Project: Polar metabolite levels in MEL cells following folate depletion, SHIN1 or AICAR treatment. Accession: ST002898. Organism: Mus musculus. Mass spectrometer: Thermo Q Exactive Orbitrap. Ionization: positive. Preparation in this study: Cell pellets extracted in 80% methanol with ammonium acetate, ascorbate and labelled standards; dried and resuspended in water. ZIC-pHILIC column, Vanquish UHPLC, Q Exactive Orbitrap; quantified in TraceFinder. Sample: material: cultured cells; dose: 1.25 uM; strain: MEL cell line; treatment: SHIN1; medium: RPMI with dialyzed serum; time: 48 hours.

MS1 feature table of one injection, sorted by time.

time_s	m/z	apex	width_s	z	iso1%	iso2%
246	151.060	1.8e5	6	-	-	-
246	439.173	1.8e5	14	-	-	-
247	143.082	1.6e6	7	-	-	-
247	227.103	1.0e6	29	-	-	-
247	190.071	7.9e5	30	-	-	-
247	115.050	7.4e5	14	-	-	-
247	180.151	4.6e5	14	-	-	-
247	216.087	4.2e5	102	-	-	-
247	285.061	3.1e5	9	-	-	-
247	180.071	2.3e5	9	-	-	-
247	391.175	2.2e5	30	-	-	-
247	718.539	2.1e5	19	-	-	-
247	169.134	2.0e5	36	-	-	-
247	146.045	1.9e5	16	-	-	-
248	234.061	9.1e5	41	-	-	-
248	274.090	7.7e5	17	-	-	-
248	189.087	4.8e5	20	-	-	-
248	202.069	4.6e5	23	-	-	-
248	202.035	4.6e5	22	-	-	-
248	205.087	2.8e5	29	-	-	-
248	148.982	2.5e5	34	-	-	-
248	241.155	2.2e5	27	-	-	-
250	348.093	1.1e6	46	-	-	-
250	206.083	8.9e5	29	-	-	-
250	367.152	6.7e5	17	-	-	-
250	283.064	6.2e5	28	-	-	-
250	81.045	5.7e5	13	-	-	-
250	72.044	4.1e5	37	-	-	-
250	356.082	3.6e5	14	-	-	-
250	276.072	3.2e5	27	-	-	-
250	278.104	2.3e5	13	-	-	-
250	362.038	2.3e5	29	-	-	-
252	293.112	2.4e5	10	-	-	-
253	99.055	1.1e6	13	-	-	-
253	112.051	5.3e5	16	-	-	-
253	340.135	3.6e5	13	-	-	-
253	207.067	2.2e5	13	-	-	-
254	180.079	1.7e6	14	-	-	-
254	285.045	4.4e5	11	-	-	-
254	258.108	4.0e5	17	-	-	-
